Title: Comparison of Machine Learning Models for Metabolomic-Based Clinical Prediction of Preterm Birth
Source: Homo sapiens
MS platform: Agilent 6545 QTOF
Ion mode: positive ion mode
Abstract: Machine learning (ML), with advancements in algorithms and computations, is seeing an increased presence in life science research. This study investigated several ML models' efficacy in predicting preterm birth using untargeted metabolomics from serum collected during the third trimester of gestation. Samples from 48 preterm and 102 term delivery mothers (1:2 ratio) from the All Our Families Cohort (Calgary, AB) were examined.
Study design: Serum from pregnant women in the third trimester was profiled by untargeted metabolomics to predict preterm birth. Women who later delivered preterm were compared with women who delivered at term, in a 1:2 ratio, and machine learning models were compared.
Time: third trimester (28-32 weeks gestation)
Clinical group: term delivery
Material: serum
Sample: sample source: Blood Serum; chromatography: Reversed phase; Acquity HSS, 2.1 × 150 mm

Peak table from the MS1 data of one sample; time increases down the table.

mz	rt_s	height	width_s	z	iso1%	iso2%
181.075	531	1.7e3	4	-	-	-
404.218	531	1.0e3	4	-	-	-
160.562	532	4.0e3	4	2	15	-
298.176	532	7.4e2	6	-	-	-
234.148	532	7.2e2	5	-	-	-
651.427	532	2.5e3	11	-	-	-
241.141	532	7.7e2	4	-	-	-
101.950	534	1.7e3	128	-	-	-
224.604	534	9.2e2	5	2	32	-
461.289	534	9.8e2	10	2	46	-
369.226	535	3.0e3	4	1	20	-
363.213	535	1.2e3	5	-	-	-
323.180	535	1.1e3	15	-	-	-
319.187	535	3.1e3	12	-	-	-
317.171	535	1.6e3	7	-	-	-
251.197	535	1.4e3	6	-	-	-
367.172	535	1.0e3	5	-	-	-
351.176	535	1.0e3	7	-	-	-
305.171	536	1.8e3	5	1	21	-
363.176	536	1.7e3	12	1	21	-
202.572	536	1.2e3	4	-	-	-
267.156	536	1.0e3	5	-	-	-
316.188	536	9.9e2	4	-	-	-
459.194	536	7.5e2	3	-	-	-
345.202	536	4.4e3	7	1	20	-
333.203	536	4.3e3	4	1	18	-
375.213	536	3.3e3	9	-	-	-
607.401	536	3.2e3	11	1	30	-
347.144	536	2.1e3	3	1	20	-
569.327	536	1.6e3	3	1	31	-
353.093	536	1.6e3	2	-	-	-
281.172	536	1.5e3	4	-	-	-
357.202	536	1.5e3	6	1	24	-
311.147	536	1.4e3	4	-	-	-
361.197	536	1.2e3	6	1	34	-
380.254	536	9.2e2	6	1	29	-
247.129	536	8.9e2	6	-	-	-
355.185	536	8.7e2	4	-	-	-
371.218	536	7.3e2	5	-	-	-
299.080	536	2.9e3	6	1	14	-
437.114	536	2.7e3	2	1	16	-
285.145	536	2.4e3	4	1	18	-
289.137	536	2.3e3	3	1	20	-
331.187	536	2.0e3	11	-	-	-
244.128	536	1.9e3	5	-	-	-
203.102	536	1.7e3	3	-	-	-
301.176	536	1.1e3	10	-	-	-
257.114	536	1.1e3	4	-	-	-
505.101	536	1.0e3	2	-	-	-
265.072	536	9.6e2	3	-	-	-
273.081	536	7.4e2	4	-	-	-
90.976	537	3.1e3	3	-	-	-
197.084	537	2.8e3	4	-	-	-
107.967	537	1.7e3	5	-	-	-
288.921	537	1.5e3	3	-	-	-
243.090	537	1.4e3	3	-	-	-
284.116	537	1.2e3	4	-	-	-
243.941	537	1.2e3	3	-	-	-
220.934	537	1.1e3	3	-	-	-
336.178	537	9.2e2	4	-	-	-
294.937	537	8.4e2	3	-	-	-
279.137	537	8.1e2	4	-	-	-
305.111	537	7.7e2	3	-	-	-
401.046	537	7.4e2	2	-	-	-
327.192	537	2.9e3	6	-	-	-
271.086	537	2.4e3	4	-	-	-
353.132	537	1.9e3	3	-	-	-
396.240	537	1.2e3	3	-	-	-
333.058	537	1.2e3	2	-	-	-
520.321	537	8.8e2	19	-	-	-
355.213	537	8.7e2	4	-	-	-
256.083	537	8.3e2	4	-	-	-
367.179	537	7.8e2	2	-	-	-
331.150	537	3.5e3	4	1	15	-
238.111	537	2.8e3	4	-	-	-
324.149	537	2.0e3	9	-	-	-
245.112	537	1.1e3	3	-	-	-
273.143	537	1.1e3	4	-	-	-
376.215	537	7.5e2	9	-	-	-
278.208	538	2.6e3	7	-	-	-
341.132	538	1.7e3	3	-	-	-
347.218	538	1.4e3	8	1	26	-
447.195	538	1.2e3	3	-	-	-
405.223	538	9.9e2	5	-	-	-
353.191	538	8.7e2	6	-	-	-
465.207	538	8.4e2	6	-	-	-
497.270	538	4.1e3	5	1	24	-
275.162	538	1.8e3	6	-	-	-
135.116	538	1.3e3	4	-	-	-
319.150	538	3.7e3	3	1	13	-
191.179	538	3.6e3	4	1	16	-
235.166	538	3.3e3	6	-	-	-
257.152	538	1.2e3	4	-	-	-
299.158	538	9.0e2	6	-	-	-
622.387	538	7.8e2	13	-	-	-
349.309	538	7.5e2	5	-	-	-
249.182	539	1.4e3	7	-	-	-
329.135	539	1.4e3	4	1	22	-
153.127	539	1.2e3	5	-	-	-
199.111	539	7.2e2	4	-	-	-
292.190	539	1.8e3	4	-	-	-
144.585	539	1.1e3	7	-	-	-
153.590	539	9.2e2	7	-	-	-
317.134	539	9.1e2	12	-	-	-
518.323	539	8.9e2	4	-	-	-
183.080	540	1.1e3	3	-	-	-
119.085	540	2.6e3	4	-	-	-
234.148	540	2.4e3	4	-	-	-
135.080	540	9.1e2	4	-	-	-
281.137	540	8.6e2	4	-	-	-
600.375	540	8.4e2	11	-	-	-
260.200	540	7.5e2	5	-	-	-
253.631	540	3.7e3	4	2	27	-
285.203	540	2.3e3	4	-	-	-
227.082	540	2.0e3	4	2	27	-
563.375	541	4.7e3	10	1	24	-
460.267	541	2.6e3	4	1	25	-
498.307	541	1.2e3	12	-	-	-
569.327	542	1.3e3	4	1	30	-
393.222	542	2.3e3	5	1	17	-
295.188	542	1.0e3	10	-	-	-
331.223	542	9.9e2	4	-	-	-
321.202	542	7.8e2	18	-	-	-
476.294	543	1.8e3	12	-	-	-
311.160	543	1.2e3	9	-	-	-
303.119	543	1.1e3	5	-	-	-
374.215	543	1.1e3	4	-	-	-
310.234	543	9.5e2	4	-	-	-
578.362	543	8.9e2	13	2	63	-
542.326	543	8.4e2	6	-	-	-
212.201	544	1.9e3	4	1	16	-
331.150	544	2.8e3	4	1	18	-
239.161	544	1.9e3	4	-	-	-
476.796	544	8.2e2	10	-	-	-
247.166	544	2.0e3	5	1	17	-
314.172	544	1.1e3	4	-	-	-
122.096	545	2.2e3	7	-	-	-
224.142	545	1.4e3	4	1	20	-
134.096	545	9.0e2	4	-	-	-
454.281	545	2.1e3	13	-	-	-
121.089	545	1.9e3	6	-	-	-
220.167	545	1.2e3	4	-	-	-
198.185	546	2.2e3	4	1	16	-
279.192	546	1.9e3	8	1	21	-
241.119	546	1.3e3	4	-	-	-
269.171	546	1.1e3	4	-	-	-
321.166	546	9.4e2	9	-	-	-
520.351	546	1.1e3	10	-	-	-
238.170	547	1.6e3	6	-	-	-
196.591	547	9.2e2	3	-	-	-
335.181	547	1.6e3	5	-	-	-
335.218	547	9.7e2	12	-	-	-
281.149	547	9.6e2	4	-	-	-
451.804	547	8.2e2	10	-	-	-
519.348	547	5.0e3	10	-	-	-
329.171	547	3.0e3	3	1	20	-
219.137	547	1.3e3	5	-	-	-
283.129	547	1.2e3	6	-	-	-
269.078	547	1.1e3	4	-	-	-
454.783	547	8.8e2	13	2	36	-
344.314	548	2.3e3	4	1	23	-
332.182	548	1.5e3	4	-	-	-
307.223	549	2.2e3	7	1	26	-
332.219	549	8.7e2	4	-	-	-
266.638	549	7.8e2	5	-	-	-
540.304	549	2.3e3	4	1	32	-
494.322	549	2.1e3	4	1	23	-
278.638	549	2.0e3	4	2	33	-
255.156	549	1.2e3	5	-	-	-
556.349	549	9.9e2	13	-	-	-
429.790	550	8.0e2	12	-	-	-
432.268	550	2.6e3	12	2	45	-
335.160	551	4.4e3	3	1	21	15
361.161	551	2.2e3	5	-	-	-
425.213	551	1.1e3	4	1	32	-
261.145	551	1.1e3	4	-	-	-
327.212	551	1.1e3	5	-	-	-
534.336	551	8.7e2	14	-	-	-
290.638	552	1.8e3	4	2	29	-
259.166	552	1.3e3	10	-	-	-
475.323	552	4.6e3	9	1	22	-
417.259	552	3.7e3	5	-	-	-
564.304	552	2.0e3	4	1	26	-
365.171	552	1.4e3	5	1	25	49
495.188	552	1.3e3	4	1	27	-
153.572	552	1.1e3	4	-	-	-
797.521	552	7.5e2	13	1	53	-
347.145	553	7.6e2	4	-	-	-
512.216	553	7.2e2	4	-	-	-
324.142	553	1.1e3	3	1	24	-
385.197	553	1.1e3	7	1	27	-
135.116	553	9.7e2	5	-	-	-
467.260	553	6.2e3	3	1	18	4
410.255	553	2.7e3	12	2	49	-
191.179	553	2.2e3	5	1	22	-
332.278	553	1.8e3	4	1	26	-
242.117	553	1.2e3	3	-	-	-
445.278	553	8.5e2	4	1	38	-
235.167	554	3.8e3	10	-	-	-
341.171	554	3.7e3	8	1	19	-
407.777	554	8.6e2	7	2	48	-
253.215	554	8.4e2	4	-	-	-
293.208	554	5.4e3	4	1	16	-
319.187	554	2.3e3	4	1	17	-
389.228	554	2.2e3	6	-	-	-
249.145	554	1.5e3	4	-	-	-
315.192	555	2.0e3	4	1	18	-
289.236	555	1.3e3	3	1	22	-
145.122	555	1.2e3	4	-	-	-
251.161	555	1.1e3	6	-	-	-
73.064	555	8.3e2	4	-	-	-
512.323	555	7.4e2	12	2	67	-
397.254	556	2.4e3	4	1	23	-
511.285	556	1.1e3	5	-	-	-
571.354	556	9.0e2	13	-	-	-
439.228	556	3.0e3	3	1	19	-
195.101	556	9.1e2	4	-	-	-
349.161	557	9.1e2	4	-	-	-
291.155	557	8.3e2	6	-	-	-
208.167	557	8.3e2	3	-	-	-
186.185	557	5.4e3	4	1	10	-
227.200	557	4.3e3	4	1	12	-
753.495	557	1.5e3	12	1	38	-
310.200	557	4.6e3	4	-	-	-
265.178	557	1.3e3	5	-	-	-
388.242	558	2.4e3	12	2	45	-
200.200	558	1.2e3	3	-	-	-
153.591	558	7.3e2	4	-	-	-
279.098	558	6.0e3	4	1	14	-
305.207	558	2.4e3	5	1	21	-
295.188	558	1.1e3	4	-	-	-
199.169	558	7.3e2	5	-	-	-
111.116	559	8.8e2	4	-	-	-
148.580	559	7.4e2	4	-	-	-
325.197	559	4.0e3	4	-	-	-
239.161	559	8.2e2	4	-	-	-
283.129	559	1.1e3	5	-	-	-
379.171	560	2.7e3	5	1	18	-
516.304	560	5.1e3	5	1	23	-
311.160	560	1.1e3	4	-	-	-
266.639	560	3.7e3	5	2	36	-
423.197	561	3.9e3	4	1	19	-
431.296	561	2.7e3	7	1	23	-
549.341	561	1.5e3	13	-	-	-
387.270	561	1.9e3	4	1	22	-
315.191	562	2.2e3	6	1	19	-
709.469	562	3.1e3	10	1	33	-
326.195	562	1.4e3	4	-	-	-
317.208	563	4.0e3	5	1	17	-
366.229	563	7.5e2	12	-	-	-
331.150	563	6.1e3	4	1	14	-
335.160	563	4.3e3	3	-	-	-
365.171	563	1.3e3	5	-	-	-
527.830	563	1.0e3	11	-	-	-
415.210	563	1.3e3	5	1	30	-
511.286	563	1.1e3	4	1	30	-
361.233	563	1.0e3	8	-	-	-
353.228	565	8.9e2	4	-	-	-
527.328	565	1.9e3	13	1	22	-
309.204	566	1.1e3	5	-	-	-
298.200	566	2.1e3	5	1	23	-
186.185	566	1.6e3	4	-	-	-
439.228	566	1.5e3	4	1	25	-
665.443	566	4.3e3	10	1	30	-
291.155	567	2.0e3	4	-	-	-
433.254	567	1.7e3	7	1	23	-
502.837	567	1.0e3	12	2	52	-
391.187	568	2.1e3	4	1	27	28
485.144	568	1.6e3	4	1	24	-
505.314	568	2.6e3	13	2	45	-
367.207	568	9.8e2	5	-	-	-
259.129	568	1.9e3	4	-	-	-
478.291	568	1.9e3	4	1	26	-
281.173	568	1.4e3	5	-	-	-
237.146	569	9.6e2	6	-	-	-
483.804	569	1.5e3	13	2	37	-
337.162	569	7.3e2	7	-	-	-
325.176	569	2.2e3	5	1	22	-
295.187	570	1.3e3	7	1	19	-
283.129	570	8.4e2	6	-	-	-
209.132	570	9.3e2	4	-	-	-
337.103	570	2.4e3	4	1	18	-
405.260	570	1.3e3	5	1	23	-
268.166	570	2.6e3	4	1	20	-
307.166	570	1.7e3	4	1	19	28
246.184	570	1.5e3	4	-	-	-
323.218	570	7.4e2	17	-	-	-
502.291	571	1.1e3	4	1	28	-
382.294	571	9.3e2	4	-	-	-
483.303	571	3.2e3	12	-	-	-
261.183	571	2.1e3	6	1	20	-
348.129	571	1.5e3	4	1	23	-
201.138	571	9.3e2	3	-	-	-
368.114	571	3.4e3	3	1	19	51
208.609	571	2.6e3	4	2	26	-
381.200	571	2.0e3	3	1	22	-
288.633	571	1.3e3	4	2	49	-
695.447	571	1.3e3	3	1	38	-
332.137	571	1.0e3	3	-	-	-
311.196	571	1.0e3	5	-	-	-
341.207	571	7.8e2	26	-	-	-
627.297	571	7.7e2	4	-	-	-
346.132	572	2.5e3	3	-	-	-
317.171	572	2.5e3	4	1	20	-
878.549	572	1.6e3	3	1	46	-
403.207	572	1.1e3	7	1	27	-
604.291	572	8.5e2	4	-	-	-
375.181	572	8.3e2	5	-	-	-
305.170	572	7.5e2	9	-	-	-
539.312	572	7.4e2	3	2	52	-
622.419	572	1.4e3	11	1	22	-
610.307	572	7.8e2	4	-	-	-
233.151	572	9.8e2	5	-	-	-
482.322	573	4.0e3	4	-	-	-
480.824	573	1.2e3	13	-	-	-
621.417	573	4.9e3	10	-	-	-
423.197	573	3.3e3	9	1	25	-
504.304	573	1.7e3	4	-	-	-
260.639	573	1.4e3	4	2	39	-
343.223	573	1.3e3	11	-	-	-
283.187	573	1.4e3	13	-	-	-
307.224	573	9.2e2	16	-	-	-
622.388	573	7.3e2	11	-	-	-
566.320	574	4.8e3	4	1	28	-
291.646	574	3.1e3	5	2	32	-
209.153	574	8.4e2	4	-	-	-
200.200	574	1.3e3	5	-	-	-
568.336	574	1.2e3	4	-	-	-
461.289	575	3.6e3	12	2	47	-
373.197	575	2.0e3	7	1	28	-
458.811	575	1.2e3	12	2	56	-
299.182	576	1.8e3	5	1	18	-
279.156	577	1.6e3	9	-	-	-
347.159	577	1.4e3	4	-	-	-
600.375	577	1.0e3	13	-	-	-
285.181	577	9.8e2	5	-	-	-
377.191	577	7.9e2	5	-	-	-
268.166	577	2.1e3	4	1	21	-
347.181	577	1.3e3	5	1	22	-
331.223	577	1.6e3	9	1	25	-
168.578	577	1.1e3	4	-	-	-
387.212	577	7.3e2	6	-	-	-
245.153	578	2.7e3	4	1	16	-
403.244	578	1.7e3	6	-	-	-
323.159	578	8.2e2	4	-	-	-
315.192	578	4.2e3	4	1	17	-
258.623	578	3.2e3	4	-	-	-
267.135	578	1.2e3	4	-	-	-
389.191	578	1.1e3	4	1	27	-
381.200	578	5.4e3	2	1	18	-
500.273	578	4.8e3	3	1	22	-
313.096	578	1.7e3	4	1	23	-
548.275	578	1.6e3	3	1	30	-
439.234	578	1.0e3	3	-	-	-
291.192	578	9.0e2	32	-	-	-
383.214	578	7.9e2	3	-	-	-
347.218	579	2.0e3	5	1	23	-
438.206	579	1.9e3	7	-	-	-
311.125	579	1.3e3	4	1	22	40
547.284	579	1.2e3	4	-	-	-
282.623	579	1.2e3	3	-	-	-
252.126	579	1.1e3	4	-	-	-
383.180	579	1.0e3	4	-	-	-
285.102	579	8.5e2	4	-	-	-
211.100	579	8.3e2	4	-	-	-
485.309	579	8.0e2	6	-	-	-
439.276	579	3.7e3	10	2	39	-
259.129	579	2.8e3	3	1	14	-
70.991	579	1.7e3	73	-	-	-
335.218	579	1.5e3	4	1	17	-
577.390	580	4.4e3	9	1	30	-
425.213	580	2.6e3	3	1	22	-
270.623	580	1.8e3	3	-	-	-
524.273	580	2.8e3	3	-	-	-
373.233	580	1.6e3	2	1	23	-
391.243	580	8.9e2	3	-	-	-
271.135	580	8.1e2	6	-	-	-
140.068	580	2.4e3	5	-	-	-
271.168	580	1.5e3	4	-	-	-
578.362	580	1.3e3	15	-	-	-
436.798	580	1.1e3	12	-	-	-
334.198	581	1.3e3	4	-	-	-
627.297	581	3.7e3	6	-	-	-
878.550	581	3.6e3	2	1	37	-
621.280	581	1.2e3	7	1	30	-
289.631	582	2.3e3	5	2	29	-
303.646	582	1.5e3	5	2	32	-
483.247	582	1.1e3	5	1	25	-
281.643	582	7.5e2	6	-	-	-
801.986	582	5.6e3	3	2	93	-
287.632	582	2.5e3	6	-	-	-
604.290	582	2.3e3	6	1	27	-
558.292	582	1.9e3	4	1	54	-
547.296	582	1.4e3	3	2	50	-
546.795	582	1.2e3	4	1	56	-
651.427	582	1.2e3	3	1	27	-
855.563	582	1.0e3	9	-	-	-
271.657	582	1.0e3	6	2	37	-
564.305	582	7.7e2	5	-	-	-
288.633	582	5.0e3	6	2	38	-
